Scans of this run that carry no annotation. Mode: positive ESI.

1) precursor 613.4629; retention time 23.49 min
ions <- data.frame(mz_array = c(95.085, 109.099, 119.087, 123.111, 145.099, 175.147, 215.183, 241.197, 259.226, 261.217, 287.229, 293.216, 333.251, 335.254, 335.350, 336.259, 337.267, 338.275, 349.307, 503.385, 521.428, 529.442, 539.414, 543.411, 544.421, 557.443, 595.462, 596.464),
  intensity_array = c(28, 41, 21, 31, 26, 31, 20, 22, 43, 48, 30, 18, 28, 100, 22, 46, 39, 24, 19, 25, 20, 18, 35, 21, 21, 23, 73, 38))

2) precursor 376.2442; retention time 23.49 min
ions <- data.frame(mz_array = c(209.121, 210.111, 218.263, 292.194, 293.182, 302.186, 360.257),
  intensity_array = c(51, 48, 40, 100, 76, 85, 38))

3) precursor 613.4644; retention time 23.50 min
ions <- data.frame(mz_array = c(67.053, 81.066, 93.068, 95.084, 109.102, 123.116, 133.099, 137.133, 180.196, 229.185, 244.206, 246.223, 259.208, 261.221, 262.233, 279.190, 333.239, 335.257, 336.256, 337.272, 338.270, 375.274, 435.296, 503.403, 521.428, 531.440, 595.476, 596.466),
  intensity_array = c(24, 61, 33, 49, 50, 47, 36, 28, 24, 24, 23, 23, 55, 76, 34, 24, 41, 100, 48, 53, 42, 34, 26, 59, 55, 24, 77, 28))

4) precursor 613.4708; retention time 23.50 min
ions <- data.frame(mz_array = c(83.102, 95.087, 97.102, 109.099, 121.099, 135.114, 137.134, 147.116, 159.114, 163.156, 241.193, 259.211, 261.226, 262.235, 263.230, 301.203, 317.251, 333.246, 335.263, 336.262, 337.272, 347.717, 355.331, 489.367, 521.436, 567.448, 595.487, 596.466),
  intensity_array = c(26, 26, 20, 24, 27, 36, 22, 30, 41, 23, 21, 83, 73, 28, 30, 22, 33, 53, 100, 32, 37, 22, 20, 20, 23, 25, 41, 32))

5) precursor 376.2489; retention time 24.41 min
ions <- data.frame(mz_array = c(292.211, 293.196, 293.230, 302.180, 376.254),
  intensity_array = c(8, 6, 10, 15, 100))

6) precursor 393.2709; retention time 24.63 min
ions <- data.frame(mz_array = c(376.259, 377.261),
  intensity_array = c(100, 26))

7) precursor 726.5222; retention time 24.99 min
ions <- data.frame(mz_array = c(429.371, 430.369, 431.371, 691.510, 692.482, 710.495),
  intensity_array = c(100, 44, 11, 11, 5, 6))

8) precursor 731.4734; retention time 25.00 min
ions <- data.frame(mz_array = c(671.194, 731.480),
  intensity_array = c(5, 100))

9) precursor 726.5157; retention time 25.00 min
ions <- data.frame(mz_array = c(429.370, 430.380, 431.384, 691.492),
  intensity_array = c(100, 17, 7, 11))

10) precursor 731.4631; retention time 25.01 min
ions <- data.frame(mz_array = c(730.493, 731.482),
  intensity_array = c(5, 100))

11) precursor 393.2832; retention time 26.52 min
ions <- data.frame(mz_array = c(293.191, 302.174, 376.257, 377.257, 377.317),
  intensity_array = c(5, 6, 100, 31, 12))

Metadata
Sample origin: Eremophila arbuscula
Acquired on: micrOTOF-Q II
Setting: eremean
Material: leaf extract
Phylogenetic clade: h
Data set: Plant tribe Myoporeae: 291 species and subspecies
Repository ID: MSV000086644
